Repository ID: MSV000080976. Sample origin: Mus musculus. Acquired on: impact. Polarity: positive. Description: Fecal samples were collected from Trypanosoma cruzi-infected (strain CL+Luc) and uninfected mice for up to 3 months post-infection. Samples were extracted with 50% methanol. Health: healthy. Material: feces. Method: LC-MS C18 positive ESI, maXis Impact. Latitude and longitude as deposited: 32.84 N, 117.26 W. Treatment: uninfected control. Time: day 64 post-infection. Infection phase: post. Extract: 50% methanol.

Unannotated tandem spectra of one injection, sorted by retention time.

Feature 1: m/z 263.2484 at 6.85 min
| m/z | rel. int. |
|---|---|
| 67.0605 | 17 |
| 79.0604 | 19 |
| 81.0755 | 51 |
| 91.0593 | 23 |
| 93.0753 | 49 |
| 95.0906 | 100 |
| 105.0752 | 33 |
| 107.0897 | 36 |
| 109.1060 | 58 |
| 119.0883 | 15 |
| 121.1059 | 50 |
| 123.1215 | 25 |
| 133.1061 | 31 |
| 135.1219 | 39 |
| 137.1336 | 9 |
| 147.1218 | 41 |
| 149.1368 | 16 |
| 151.1159 | 9 |
| 151.1522 | 10 |
| 161.1363 | 17 |
| 163.1536 | 17 |
| 245.2298 | 32 |

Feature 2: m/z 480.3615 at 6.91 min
| m/z | rel. int. |
|---|---|
| 86.1013 | 14 |
| 104.1121 | 81 |
| 121.1055 | 6 |
| 124.0794 | 12 |
| 125.0048 | 61 |
| 131.0766 | 7 |
| 149.1016 | 6 |
| 165.0961 | 16 |
| 166.0993 | 6 |
| 181.0300 | 32 |
| 184.0776 | 100 |
| 185.0812 | 10 |
| 189.1345 | 5 |
| 205.1279 | 8 |
| 240.1030 | 31 |
| 278.2505 | 7 |
| 293.2757 | 18 |
| 310.1481 | 6 |
| 337.2039 | 5 |
| 355.2183 | 11 |
| 356.1545 | 18 |
| 357.1651 | 6 |

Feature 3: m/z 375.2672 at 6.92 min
| m/z | rel. int. |
|---|---|
| 95.0903 | 4 |
| 121.1083 | 3 |
| 123.0486 | 14 |
| 123.0860 | 4 |
| 149.0648 | 8 |
| 151.0798 | 100 |
| 152.0833 | 11 |
| 163.0795 | 15 |
| 163.1128 | 3 |
| 165.0965 | 5 |
| 175.1523 | 4 |
| 177.0944 | 9 |
| 189.0968 | 4 |
| 191.1101 | 24 |
| 205.1257 | 7 |
| 337.2066 | 4 |
| 359.2616 | 4 |

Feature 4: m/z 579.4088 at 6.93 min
| m/z | rel. int. |
|---|---|
| 123.1210 | 7 |
| 135.1207 | 12 |
| 141.0230 | 50 |
| 147.1204 | 9 |
| 149.1367 | 7 |
| 159.0335 | 11 |
| 161.1363 | 9 |
| 179.1849 | 8 |
| 187.1527 | 15 |
| 201.1681 | 9 |
| 203.1830 | 8 |
| 241.1995 | 21 |
| 255.2137 | 18 |
| 257.2307 | 8 |
| 259.2086 | 13 |
| 273.2243 | 9 |
| 283.2452 | 10 |
| 367.3384 | 100 |
| 368.3427 | 32 |
| 385.3490 | 49 |
| 386.3520 | 16 |
| 577.3588 | 12 |

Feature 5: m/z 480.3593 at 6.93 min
| m/z | rel. int. |
|---|---|
| 86.1024 | 16 |
| 98.9872 | 8 |
| 104.1122 | 48 |
| 105.1158 | 6 |
| 109.1071 | 6 |
| 124.0809 | 14 |
| 125.0041 | 41 |
| 149.0992 | 10 |
| 165.0948 | 19 |
| 166.0670 | 8 |
| 181.0280 | 19 |
| 184.0769 | 100 |
| 205.1263 | 6 |
| 231.1407 | 6 |
| 240.1023 | 24 |
| 278.2511 | 9 |
| 293.2762 | 20 |
| 310.1471 | 8 |
| 337.2051 | 6 |
| 355.2181 | 15 |
| 356.1520 | 19 |
| 477.3191 | 6 |

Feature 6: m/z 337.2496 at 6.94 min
| m/z | rel. int. |
|---|---|
| 95.0910 | 4 |
| 123.0486 | 100 |
| 124.0524 | 4 |
| 137.0641 | 4 |
| 163.0805 | 3 |
| 277.2189 | 5 |
| 305.2130 | 15 |
| 319.1976 | 4 |

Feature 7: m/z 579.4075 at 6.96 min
| m/z | rel. int. |
|---|---|
| 109.1064 | 6 |
| 141.0218 | 51 |
| 145.1068 | 6 |
| 147.1227 | 9 |
| 159.0334 | 15 |
| 161.1367 | 10 |
| 175.1512 | 6 |
| 179.1845 | 8 |
| 187.1507 | 10 |
| 201.1673 | 9 |
| 203.1831 | 9 |
| 215.1835 | 6 |
| 241.1975 | 20 |
| 255.2133 | 14 |
| 257.2297 | 6 |
| 259.2090 | 12 |
| 283.2437 | 8 |
| 367.3383 | 100 |
| 368.3412 | 30 |
| 385.3494 | 53 |
| 386.3512 | 18 |
| 577.3603 | 9 |

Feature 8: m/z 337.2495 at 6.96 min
| m/z | rel. int. |
|---|---|
| 109.1061 | 4 |
| 123.0483 | 100 |
| 124.0532 | 6 |
| 137.0652 | 6 |
| 180.1067 | 4 |
| 277.2213 | 7 |
| 301.1506 | 4 |
| 305.2141 | 12 |
| 319.1960 | 10 |

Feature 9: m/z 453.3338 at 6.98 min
| m/z | rel. int. |
|---|---|
| 95.0917 | 9 |
| 105.0777 | 10 |
| 107.0948 | 7 |
| 115.0409 | 100 |
| 116.0403 | 7 |
| 121.1065 | 6 |
| 135.0840 | 6 |
| 135.1219 | 11 |
| 137.0652 | 8 |
| 147.1229 | 9 |
| 149.1021 | 7 |
| 161.1374 | 6 |
| 165.0943 | 23 |
| 321.2210 | 7 |
| 361.2739 | 8 |

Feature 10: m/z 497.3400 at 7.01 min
| m/z | rel. int. |
|---|---|
| 131.0775 | 34 |
| 165.0998 | 14 |
| 191.1085 | 14 |
| 258.1215 | 16 |
| 331.2321 | 14 |
| 479.3115 | 24 |
| 480.2769 | 12 |
| 495.3123 | 100 |

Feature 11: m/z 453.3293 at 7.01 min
| m/z | rel. int. |
|---|---|
| 115.0416 | 100 |
| 119.0900 | 40 |
| 137.0635 | 44 |
| 147.1208 | 40 |
| 149.1398 | 32 |
| 165.0953 | 50 |
| 205.1252 | 69 |
| 317.2456 | 89 |

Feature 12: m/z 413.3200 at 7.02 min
| m/z | rel. int. |
|---|---|
| 86.1016 | 8 |
| 95.0883 | 8 |
| 109.0689 | 7 |
| 109.1066 | 5 |
| 119.0911 | 7 |
| 121.1050 | 8 |
| 123.1206 | 9 |
| 133.1072 | 6 |
| 135.1245 | 8 |
| 137.0645 | 100 |
| 147.1200 | 8 |
| 149.1371 | 7 |
| 161.1382 | 9 |
| 163.0797 | 13 |
| 164.0825 | 5 |
| 177.0945 | 61 |
| 178.1009 | 7 |
| 189.1695 | 6 |
| 191.1096 | 29 |
| 203.1092 | 7 |
| 215.1834 | 7 |
| 395.2975 | 6 |

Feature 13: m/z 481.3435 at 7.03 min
| m/z | rel. int. |
|---|---|
| 86.1038 | 20 |
| 104.1123 | 24 |
| 149.0994 | 15 |
| 165.0925 | 38 |
| 181.0321 | 15 |
| 184.0787 | 28 |
| 187.0406 | 58 |
| 201.1669 | 14 |
| 224.0939 | 59 |
| 293.2693 | 27 |
| 317.2493 | 100 |
| 318.2495 | 29 |
| 479.2967 | 22 |

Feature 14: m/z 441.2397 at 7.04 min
| m/z | rel. int. |
|---|---|
| 81.0752 | 13 |
| 93.0727 | 14 |
| 109.1067 | 21 |
| 119.0912 | 24 |
| 123.1214 | 15 |
| 140.0716 | 11 |
| 144.0838 | 20 |
| 147.1210 | 27 |
| 149.1005 | 100 |
| 149.1394 | 11 |
| 151.0791 | 12 |
| 163.1165 | 13 |
| 165.0966 | 53 |
| 175.1118 | 16 |
| 177.0926 | 14 |
| 189.0976 | 11 |
| 189.1319 | 41 |
| 189.1656 | 11 |
| 191.1122 | 12 |
| 215.1815 | 11 |
| 257.0789 | 16 |
| 337.2051 | 13 |

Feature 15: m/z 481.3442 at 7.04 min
| m/z | rel. int. |
|---|---|
| 104.1118 | 34 |
| 121.1059 | 22 |
| 123.1197 | 19 |
| 124.0783 | 19 |
| 125.0036 | 30 |
| 149.1008 | 30 |
| 165.0957 | 60 |
| 181.0262 | 19 |
| 184.0753 | 34 |
| 187.0408 | 30 |
| 189.1317 | 18 |
| 205.1243 | 23 |
| 224.0939 | 75 |
| 225.0969 | 27 |
| 317.2469 | 100 |
| 425.3403 | 26 |
| 464.3302 | 18 |
| 479.2756 | 22 |
| 479.3164 | 27 |

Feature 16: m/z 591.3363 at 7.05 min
| m/z | rel. int. |
|---|---|
| 124.0802 | 4 |
| 131.0750 | 13 |
| 180.1058 | 58 |
| 181.1062 | 5 |
| 214.0516 | 4 |
| 299.1416 | 49 |
| 300.1434 | 10 |
| 301.1578 | 100 |
| 302.1602 | 27 |
| 303.1736 | 24 |
| 464.2220 | 5 |
| 465.2278 | 4 |
| 466.2353 | 22 |
| 467.2385 | 6 |

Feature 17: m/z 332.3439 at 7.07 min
| m/z | rel. int. |
|---|---|
| 91.0596 | 69 |
| 92.0619 | 5 |
| 240.2715 | 100 |
| 241.2739 | 14 |

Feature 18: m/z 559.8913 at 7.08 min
| m/z | rel. int. |
|---|---|
| 89.0664 | 10 |
| 103.0789 | 13 |
| 117.0947 | 24 |
| 131.0756 | 100 |
| 132.0762 | 10 |
| 140.0712 | 6 |
| 175.1334 | 7 |
| 194.1118 | 7 |
| 230.1230 | 22 |
| 259.1436 | 11 |
| 491.3026 | 9 |
| 509.3077 | 8 |
| 526.3430 | 88 |
| 526.8417 | 28 |
| 557.3719 | 8 |

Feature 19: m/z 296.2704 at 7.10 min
| m/z | rel. int. |
|---|---|
| 81.0746 | 3 |
| 95.0911 | 4 |
| 109.0572 | 4 |
| 110.0650 | 16 |
| 250.2553 | 14 |
| 278.2503 | 100 |
| 279.2545 | 18 |

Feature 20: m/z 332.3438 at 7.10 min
| m/z | rel. int. |
|---|---|
| 91.0592 | 77 |
| 92.0609 | 5 |
| 95.0900 | 8 |
| 107.0880 | 7 |
| 135.1206 | 6 |
| 240.2717 | 100 |
| 241.2744 | 23 |

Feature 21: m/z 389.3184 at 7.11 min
| m/z | rel. int. |
|---|---|
| 95.0899 | 21 |
| 107.0907 | 27 |
| 109.1059 | 37 |
| 121.1043 | 20 |
| 133.1055 | 27 |
| 135.1200 | 50 |
| 147.1208 | 51 |
| 149.1369 | 45 |
| 161.1363 | 33 |
| 163.1521 | 20 |
| 173.1356 | 21 |
| 175.1519 | 34 |
| 177.1316 | 23 |
| 187.1513 | 20 |
| 201.1678 | 19 |
| 215.1836 | 49 |
| 229.1974 | 20 |
| 261.1883 | 22 |
| 275.2048 | 19 |
| 339.2717 | 21 |
| 371.2975 | 100 |
| 372.3012 | 24 |

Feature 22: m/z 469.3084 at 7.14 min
| m/z | rel. int. |
|---|---|
| 81.0764 | 5 |
| 98.9901 | 32 |
| 131.0758 | 6 |
| 133.1079 | 5 |
| 149.1369 | 7 |
| 155.0150 | 100 |
| 201.1025 | 10 |
| 230.1199 | 5 |
| 259.1436 | 6 |
| 421.2740 | 8 |
| 429.2984 | 16 |
| 451.2694 | 5 |
| 466.2991 | 7 |
| 467.2951 | 14 |
| 467.7900 | 6 |

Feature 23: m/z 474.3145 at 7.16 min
| m/z | rel. int. |
|---|---|
| 121.1040 | 6 |
| 131.0750 | 16 |
| 133.1040 | 6 |
| 135.1275 | 7 |
| 147.1228 | 8 |
| 149.1374 | 8 |
| 161.1378 | 9 |
| 165.0954 | 13 |
| 175.1442 | 8 |
| 189.1324 | 9 |
| 189.1678 | 6 |
| 191.1096 | 9 |
| 201.0979 | 15 |
| 245.1555 | 7 |
| 259.1382 | 14 |
| 438.2882 | 100 |
| 438.7912 | 57 |
| 439.2985 | 12 |

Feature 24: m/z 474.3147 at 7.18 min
| m/z | rel. int. |
|---|---|
| 81.0746 | 14 |
| 105.0482 | 13 |
| 105.0739 | 11 |
| 109.1043 | 11 |
| 131.0743 | 46 |
| 133.1057 | 13 |
| 135.1205 | 24 |
| 147.1270 | 14 |
| 149.1020 | 14 |
| 165.0946 | 43 |
| 189.1317 | 14 |
| 191.1089 | 14 |
| 194.1094 | 13 |
| 201.0988 | 40 |
| 203.1124 | 11 |
| 230.1203 | 27 |
| 240.1652 | 13 |
| 259.1448 | 18 |
| 438.2900 | 100 |
| 438.7939 | 86 |
| 439.3078 | 14 |
| 471.3440 | 17 |

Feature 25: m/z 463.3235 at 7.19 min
| m/z | rel. int. |
|---|---|
| 103.0803 | 6 |
| 131.0747 | 23 |
| 147.1220 | 5 |
| 149.1387 | 5 |
| 151.0800 | 100 |
| 152.0824 | 9 |
| 191.1115 | 7 |
| 385.2191 | 4 |
| 429.2834 | 5 |
| 443.2609 | 5 |
| 461.2772 | 6 |

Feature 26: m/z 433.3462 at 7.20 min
| m/z | rel. int. |
|---|---|
| 107.0900 | 6 |
| 109.1067 | 5 |
| 121.1070 | 5 |
| 123.0484 | 5 |
| 133.1052 | 6 |
| 135.1231 | 6 |
| 145.1051 | 6 |
| 147.1214 | 12 |
| 149.1377 | 4 |
| 159.1209 | 8 |
| 161.1353 | 13 |
| 162.1398 | 4 |
| 173.1370 | 5 |
| 215.1830 | 5 |
| 255.2135 | 86 |
| 256.2169 | 17 |
| 273.2243 | 100 |
| 274.2262 | 18 |
| 357.2857 | 6 |
| 413.3404 | 7 |
| 415.3253 | 18 |
| 416.3264 | 9 |

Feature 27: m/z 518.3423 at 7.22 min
| m/z | rel. int. |
|---|---|
| 103.0458 | 25 |
| 117.0946 | 24 |
| 121.1054 | 36 |
| 175.1369 | 24 |
| 317.1569 | 29 |
| 389.2505 | 30 |
| 482.3188 | 43 |
| 491.2863 | 47 |
| 515.3320 | 50 |
| 515.3729 | 100 |
| 516.3737 | 48 |

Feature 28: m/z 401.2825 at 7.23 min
| m/z | rel. int. |
|---|---|
| 95.0911 | 3 |
| 121.1061 | 4 |
| 135.1204 | 5 |
| 149.1369 | 4 |
| 151.0795 | 100 |
| 152.0827 | 12 |
| 177.0953 | 17 |
| 189.0943 | 3 |
| 191.1105 | 42 |
| 192.1135 | 5 |
| 195.1439 | 3 |
| 203.1087 | 4 |
| 205.1261 | 18 |
| 206.1288 | 3 |

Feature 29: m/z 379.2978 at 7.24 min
| m/z | rel. int. |
|---|---|
| 111.0482 | 3 |
| 123.0484 | 100 |
| 124.0527 | 11 |
| 137.0626 | 5 |
| 149.0646 | 4 |
| 163.0791 | 5 |
| 333.2803 | 10 |
| 361.2755 | 22 |

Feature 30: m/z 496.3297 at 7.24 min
| m/z | rel. int. |
|---|---|
| 87.0476 | 4 |
| 95.0921 | 5 |
| 98.9886 | 20 |
| 109.1052 | 7 |
| 116.0766 | 5 |
| 117.0943 | 8 |
| 123.1216 | 4 |
| 155.0153 | 100 |
| 173.0226 | 7 |
| 229.0499 | 8 |
| 389.2102 | 5 |
| 467.8004 | 4 |
| 479.3435 | 5 |
| 493.3454 | 8 |
| 494.3574 | 9 |
